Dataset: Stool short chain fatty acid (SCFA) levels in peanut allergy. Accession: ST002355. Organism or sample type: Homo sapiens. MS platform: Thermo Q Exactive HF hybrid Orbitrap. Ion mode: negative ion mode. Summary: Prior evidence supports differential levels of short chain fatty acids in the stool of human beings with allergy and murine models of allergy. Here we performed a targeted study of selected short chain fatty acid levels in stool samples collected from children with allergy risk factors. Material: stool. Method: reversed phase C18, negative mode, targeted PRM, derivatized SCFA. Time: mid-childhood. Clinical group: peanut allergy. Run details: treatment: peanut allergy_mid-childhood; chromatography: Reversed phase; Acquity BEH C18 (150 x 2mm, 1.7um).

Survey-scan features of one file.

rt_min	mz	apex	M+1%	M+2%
4.58	257.0485	7.8e3	-	-
4.58	246.9229	7.0e3	-	-
4.59	235.8610	1.6e4	-	-
4.59	165.9295	9.5e3	-	-
4.59	252.8838	9.1e3	-	-
4.59	319.9832	8.3e3	-	-
4.59	213.9630	9.1e3	-	-
4.59	340.8767	7.5e3	-	-
4.59	239.1283	7.5e3	-	-
4.59	162.9072	6.3e3	-	-
4.60	196.9430	1.2e4	-	-
4.60	214.1441	1.0e4	-	-
4.60	220.9232	8.8e3	-	-
4.60	165.8933	8.1e3	-	-
4.60	213.8869	7.8e3	-	-
4.60	176.8831	6.6e3	-	-
4.60	189.9066	6.1e3	-	-
4.60	239.8961	1.1e4	-	-
4.60	245.1025	7.5e3	-	-
4.60	368.9188	8.5e3	-	-
4.60	273.0977	6.3e3	-	-
4.61	367.9060	8.9e3	-	-
4.61	183.9135	7.4e3	-	-
4.61	198.8846	1.2e4	-	-
4.61	187.9104	1.0e4	-	-
4.62	464.8780	8.0e3	-	-
4.62	231.0868	7.7e3	-	-
4.62	240.8864	7.7e3	-	-
4.62	226.8999	1.2e4	-	-
4.62	405.8758	8.4e3	-	-
4.62	391.8966	8.0e3	-	-
4.62	312.8752	6.8e3	-	-
4.63	342.9470	1.0e4	-	-
4.63	288.9142	9.3e3	-	-
4.63	359.8617	8.2e3	-	-
4.63	258.8915	9.1e3	-	-
4.63	373.9047	8.7e3	-	-
4.63	392.8459	8.1e3	-	-
4.63	255.9504	7.9e3	-	-
4.64	289.8898	1.0e4	-	-
4.64	168.9191	1.4e4	-	-
4.64	191.9296	8.5e3	-	-
4.64	462.8783	8.1e3	-	-
4.64	242.8745	7.8e3	-	-
4.64	174.9330	6.4e3	-	-
4.65	150.8854	7.8e3	-	-
4.65	332.9157	7.2e3	-	-
4.65	189.0759	6.7e3	-	-
4.66	171.8309	7.6e3	-	-
4.66	159.9807	8.2e3	-	-
4.66	154.9950	1.5e4	-	-
4.66	243.9555	1.1e4	-	-
4.67	191.9309	9.1e3	-	-
4.67	367.9059	7.6e3	-	-
4.67	207.9837	7.1e3	-	-
4.67	193.9313	6.2e3	-	-
4.67	269.8446	6.2e3	-	-
4.68	224.8823	1.6e4	-	-
4.68	308.9115	7.9e3	-	-
4.68	271.9069	7.5e3	-	-
4.68	254.9052	9.9e3	-	-
4.68	221.8418	9.4e3	-	-
4.69	289.8898	7.7e3	-	-
4.69	236.9116	6.8e3	-	-
4.69	273.0977	6.7e3	-	-
4.69	240.8864	6.7e3	-	-
4.69	187.0602	1.0e4	-	-
4.69	162.9071	7.8e3	-	-
4.69	214.8832	7.4e3	-	-
4.69	317.9216	7.4e3	-	-
4.69	391.8964	9.6e3	-	-
4.69	208.9824	8.9e3	-	-
4.69	231.8531	8.4e3	-	-
4.69	237.9555	7.3e3	-	-
4.70	244.9597	1.5e4	-	-
4.70	314.9236	8.9e3	-	-
4.70	283.9465	8.7e3	-	-
4.70	171.0189	8.5e3	-	-
4.70	184.8948	9.4e3	-	-
4.70	384.8745	8.6e3	-	-
4.70	405.8759	7.8e3	-	-
4.71	180.9295	1.3e4	-	-
4.71	152.9242	1.2e4	-	-
4.71	340.8766	9.6e3	-	-
4.71	217.1074	8.3e3	-	-
4.71	287.9156	7.8e3	-	-
4.71	224.9025	7.0e3	-	-
4.71	199.0015	7.5e3	-	-
4.71	255.9503	7.4e3	-	-
4.72	454.1075	1.9e4	-	-
4.72	320.8905	6.6e3	-	-
4.72	273.8843	6.5e3	-	-
4.72	250.9151	8.8e3	-	-
4.72	385.8794	8.3e3	-	-
4.72	269.9058	8.3e3	-	-
4.72	213.0372	8.0e3	-	-
4.73	422.0969	1.7e4	-	-
4.73	159.9807	8.1e3	-	-
4.73	164.8943	7.5e3	-	-
4.73	449.1158	7.3e3	-	-
4.73	203.0553	1.1e4	-	-
4.73	210.9828	1.1e4	-	-
4.73	284.9060	8.5e3	-	-
4.73	460.8565	7.6e3	-	-
4.73	207.8772	7.0e3	-	-
4.74	174.9142	1.7e4	-	-
4.74	235.8617	1.3e4	-	-
4.74	411.8807	6.5e3	-	-
4.74	292.8999	6.8e3	-	-
4.74	183.9135	6.5e3	-	-
4.76	198.8843	1.2e4	-	-
4.76	470.8855	9.0e3	-	-
4.76	332.9156	7.8e3	-	-
4.76	168.9473	7.7e3	-	-
4.76	210.9491	1.3e4	-	-
4.76	367.9059	6.8e3	-	-
4.76	452.8714	6.8e3	-	-
4.76	420.8594	6.5e3	-	-
4.77	282.8795	9.2e3	-	-
4.77	269.9057	7.6e3	-	-
4.77	209.0116	7.2e3	-	-
4.77	257.1026	6.3e3	-	-
4.77	214.8831	8.6e3	-	-
4.77	184.8887	1.2e4	-	-
4.77	207.9839	6.7e3	-	-
4.77	174.9329	6.5e3	-	-
4.78	174.9961	1.8e4	-	-
4.78	231.8706	8.3e3	-	-
4.78	320.8904	8.1e3	-	-
4.78	464.8779	7.1e3	-	-
4.78	164.8944	7.0e3	-	-
4.79	362.8740	1.5e4	-	-
4.79	312.8752	9.5e3	-	-
4.79	198.9217	7.7e3	-	-
4.79	245.1025	7.4e3	-	-
4.79	226.8995	1.0e4	-	-
4.79	168.9474	9.5e3	-	-
4.79	377.8433	7.4e3	-	-
4.79	236.9116	7.1e3	-	-
4.80	224.0670	1.2e4	-	-
4.80	317.9214	9.0e3	-	-
4.80	162.9071	8.9e3	-	-
4.80	201.9052	8.8e3	-	-
4.80	258.8915	7.8e3	-	-
4.80	387.8753	7.4e3	-	-
4.80	438.8734	1.3e4	-	-
4.80	398.8860	9.3e3	-	-
4.81	333.9146	8.9e3	-	-
4.81	191.9302	7.9e3	-	-
4.81	189.0759	7.6e3	-	-
4.81	152.8825	6.7e3	-	-
4.81	271.9068	6.6e3	-	-
4.81	214.1441	9.8e3	-	-
4.81	242.8868	8.8e3	-	-
4.81	333.8770	8.4e3	-	-
4.81	152.9242	7.9e3	-	-
4.81	287.9155	7.4e3	-	-
4.81	268.0571	6.9e3	-	-
4.81	266.9941	9.7e3	-	-
4.81	417.9246	8.9e3	-	-
4.81	332.9157	6.8e3	-	-
4.82	199.0015	8.6e3	-	-
4.82	355.8931	7.8e3	-	-
4.82	168.8351	1.1e4	-	-
4.82	306.8770	9.6e3	-	-
4.82	214.9697	6.9e3	-	-
4.82	231.8707	6.7e3	-	-
4.83	420.8594	9.3e3	-	-
4.83	246.9229	8.3e3	-	-
4.83	159.9807	8.2e3	-	-
4.83	384.8620	7.8e3	-	-
4.83	168.9457	7.6e3	-	-
4.83	231.0868	7.5e3	-	-
4.83	277.9060	7.4e3	-	-
4.83	215.0666	7.2e3	-	-
4.83	282.9531	9.1e3	-	-
4.84	319.8886	9.7e3	-	-
4.84	384.8745	9.6e3	-	-
4.84	222.9188	9.4e3	-	-
4.84	159.8589	7.6e3	-	-
4.84	456.8784	7.0e3	-	-
4.84	162.9071	8.2e3	-	-
4.84	445.8538	6.7e3	-	-
4.85	314.9236	8.9e3	-	-
4.85	281.8543	7.6e3	-	-
4.85	462.8784	7.0e3	-	-
4.85	237.9555	6.9e3	-	-
4.85	213.8868	6.4e3	-	-
4.85	367.9060	8.4e3	-	-
4.85	207.8772	6.9e3	-	-
4.85	308.9115	8.5e3	-	-
4.85	368.9188	8.1e3	-	-
4.86	152.9242	8.5e3	-	-
4.86	187.9408	8.3e3	-	-
4.86	172.8292	7.4e3	-	-
4.86	390.8914	9.0e3	-	-
4.86	375.8431	8.0e3	-	-
4.86	333.0177	7.2e3	-	-
4.86	179.8408	6.8e3	-	-
4.87	289.8898	8.0e3	-	-
4.87	239.9345	7.6e3	-	-
4.87	300.9188	6.3e3	-	-
4.87	211.8300	9.5e3	-	-
4.87	269.9057	8.2e3	-	-
4.87	178.8777	7.3e3	-	-
4.87	208.9161	7.1e3	-	-
4.87	327.8590	6.0e3	-	-
4.88	235.8612	1.2e4	-	-
4.88	231.8707	8.4e3	-	-
4.88	191.9297	7.5e3	-	-
4.88	452.8714	7.2e3	-	-
4.88	239.8960	1.0e4	-	-
4.88	285.0986	8.1e3	-	-
4.88	231.8531	7.8e3	-	-
4.88	252.8828	7.4e3	-	-
4.89	269.0486	1.2e4	-	-
4.89	365.8486	6.5e3	-	-
4.89	174.9138	1.8e4	-	-
4.89	430.8603	1.2e4	-	-
4.89	433.8361	8.7e3	-	-
4.89	388.8735	8.6e3	-	-
4.91	191.9306	8.3e3	-	-
4.91	239.9345	8.0e3	-	-
4.91	350.9234	7.2e3	-	-
4.91	180.9290	1.2e4	-	-
4.91	284.9060	1.0e4	-	-
4.91	208.9824	8.3e3	-	-
4.91	324.9421	7.0e3	-	-
4.91	201.9052	1.2e4	-	-
4.91	332.9157	7.7e3	-	-
4.91	277.9059	7.4e3	-	-
4.91	386.8617	7.3e3	-	-
4.92	314.9236	8.7e3	-	-
4.92	417.9246	8.3e3	-	-
4.92	233.9175	7.3e3	-	-
4.93	165.8933	8.2e3	-	-
4.93	166.9601	7.6e3	-	-
4.93	359.8615	7.3e3	-	-
4.93	385.8794	1.0e4	-	-
4.93	161.8929	8.3e3	-	-
4.93	340.8766	7.6e3	-	-
4.93	333.9147	7.4e3	-	-
4.93	333.0176	6.2e3	-	-
4.93	159.9807	6.1e3	-	-
4.94	200.9972	6.9e3	-	-
4.94	384.8620	7.8e3	-	-
4.94	405.8759	7.8e3	-	-
4.94	367.9060	6.8e3	-	-
4.95	186.9113	9.3e3	-	-
4.95	301.9341	7.3e3	-	-
4.95	269.9058	8.0e3	-	-
4.95	173.0445	6.7e3	-	-
4.95	226.8992	6.2e3	-	-
4.96	398.8861	8.9e3	-	-
4.96	168.9467	7.2e3	-	-
4.96	203.0553	8.2e3	-	-
4.96	284.9156	1.2e4	-	-
4.96	168.9191	1.1e4	-	-
4.96	423.8422	1.1e4	-	-
4.96	198.8845	9.2e3	-	-
4.96	292.0936	7.8e3	-	-
4.97	305.0299	8.2e3	-	-
4.97	203.0917	7.3e3	-	-
4.97	282.8795	9.6e3	-	-
4.97	159.8589	8.2e3	-	-
4.97	178.8777	6.7e3	-	-
4.97	207.9836	6.5e3	-	-
4.98	158.8918	9.7e3	-	-
4.98	266.9941	9.4e3	-	-
4.98	183.9135	8.1e3	-	-
4.98	320.8708	7.5e3	-	-
4.98	200.0095	7.3e3	-	-
4.98	278.9371	6.3e3	-	-
4.98	184.8947	6.2e3	-	-
4.98	270.0552	2.0e4	-	-
4.98	258.8916	8.5e3	-	-
4.98	289.8899	8.2e3	-	-
4.98	168.9468	8.1e3	-	-
4.98	299.8408	7.4e3	-	-
4.98	320.8905	6.8e3	-	-
4.98	240.8864	6.7e3	-	-
4.99	178.8144	1.5e4	-	-
4.99	180.9292	1.3e4	-	-
4.99	177.9045	1.1e4	-	-
4.99	390.8915	8.6e3	-	-
4.99	231.8531	6.1e3	-	-
5.00	327.8592	7.1e3	-	-
5.00	214.8832	7.7e3	-	-
5.00	231.0868	6.9e3	-	-
5.00	213.0373	6.8e3	-	-
5.01	174.9139	1.4e4	-	-
5.01	235.8612	8.5e3	-	-
5.01	243.0869	7.9e3	-	-
5.01	187.9409	7.0e3	-	-
5.01	269.9057	6.7e3	-	-
5.02	210.9828	9.1e3	-	-
5.02	217.1074	8.6e3	-	-
5.02	242.8740	7.3e3	-	-
5.02	312.8752	7.3e3	-	-
5.02	312.9350	8.1e3	-	-
5.03	239.9345	7.9e3	-	-
5.03	282.9531	7.7e3	-	-
5.03	208.9161	6.4e3	-	-
5.03	351.0942	8.9e3	-	-
5.03	287.9156	8.0e3	-	-
5.04	235.9897	1.2e4	-	-
5.04	299.8502	9.9e3	-	-
5.04	433.8362	8.3e3	-	-
5.04	352.9116	6.4e3	-	-
5.05	426.8475	7.0e3	-	-
5.05	159.9807	9.3e3	-	-
5.05	187.9104	8.6e3	-	-
5.05	333.8770	7.7e3	-	-
5.05	259.9089	7.5e3	-	-
5.06	195.9062	7.6e3	-	-
5.06	180.9287	1.1e4	-	-
5.06	165.8933	9.2e3	-	-
5.06	242.8869	8.6e3	-	-
5.06	247.8896	7.9e3	-	-
5.06	171.0189	7.2e3	-	-
5.06	168.9467	6.9e3	-	-
5.06	184.8946	6.6e3	-	-
5.06	355.8932	6.6e3	-	-
5.07	312.8844	1.2e4	-	-
5.07	427.1465	1.0e4	-	-
5.07	334.1153	9.6e3	-	-
5.07	317.9215	8.5e3	-	-
5.07	417.9246	8.4e3	-	-
5.07	183.9135	7.2e3	-	-
5.07	224.9024	6.8e3	-	-
5.07	211.8300	6.0e3	-	-
5.07	255.9503	7.0e3	-	-
5.08	220.9232	1.1e4	-	-
5.08	246.9229	7.2e3	-	-
5.08	174.9330	6.4e3	-	-
5.08	308.9115	7.7e3	-	-
5.08	460.8565	7.7e3	-	-
5.09	350.9232	8.9e3	-	-
5.09	209.0116	6.9e3	-	-
5.09	469.9124	6.3e3	-	-
5.09	175.0601	9.1e3	-	-
5.09	159.1015	6.7e3	-	-
5.09	313.8800	6.5e3	-	-
5.09	398.8862	6.5e3	-	-
5.09	352.9117	6.5e3	-	-
5.09	462.8785	6.5e3	-	-
5.09	356.9405	6.2e3	-	-
5.10	250.9151	8.7e3	-	-
5.10	213.0761	8.4e3	-	-
5.10	319.8886	8.2e3	-	-
5.10	196.9210	7.4e3	-	-
5.10	231.8706	6.9e3	-	-
5.11	214.1441	6.3e3	-	-
5.11	235.8607	9.9e3	-	-
5.11	368.9189	7.6e3	-	-
5.12	174.9135	1.7e4	-	-
5.12	322.1516	9.8e3	-	-
5.12	258.8916	7.8e3	-	-
5.12	191.9300	7.3e3	-	-
5.12	355.8547	7.2e3	-	-
5.12	405.8760	6.2e3	-	-
5.12	369.8605	7.8e3	-	-
5.12	424.8177	7.4e3	-	-
5.12	161.8929	7.0e3	-	-
5.12	323.0993	6.9e3	-	-
5.12	324.9421	6.3e3	-	-
5.12	367.9060	6.3e3	-	-
5.13	308.1360	1.1e4	-	-
5.13	222.9188	8.4e3	-	-
5.13	231.0868	8.4e3	-	-
5.13	314.8732	6.9e3	-	-
5.13	320.8903	7.1e3	-	-
5.13	284.9060	6.6e3	-	-
5.14	257.0485	8.6e3	-	-
5.14	215.0666	7.3e3	-	-
5.14	288.9143	1.1e4	-	-
5.14	289.8898	6.3e3	-	-
5.15	462.8785	9.4e3	-	-
5.15	350.8580	6.7e3	-	-
5.16	361.9667	1.1e4	-	-
5.17	467.0403	1.6e4	-	-
5.17	475.9880	1.4e4	-	-
5.17	387.9431	1.3e4	-	-
5.17	362.9746	1.2e4	-	-
5.17	383.0370	1.0e4	-	-
5.17	393.0362	2.7e4	-	-
5.17	361.0551	2.6e4	-	-
5.17	301.0518	2.4e4	-	-
5.17	361.0456	2.2e4	-	-
5.17	461.0236	1.6e4	-	-
5.17	217.9580	1.3e4	-	-
5.17	183.9136	8.1e3	-	-
5.17	281.8544	7.2e3	-	-
5.18	359.9689	1.8e4	-	-
5.18	360.9771	1.7e4	-	-
5.18	323.0337	1.5e4	-	-
5.18	397.9717	1.2e4	-	-
5.18	377.0710	9.6e3	-	-
5.18	165.9295	8.6e3	-	-
5.18	198.8846	7.9e3	-	-
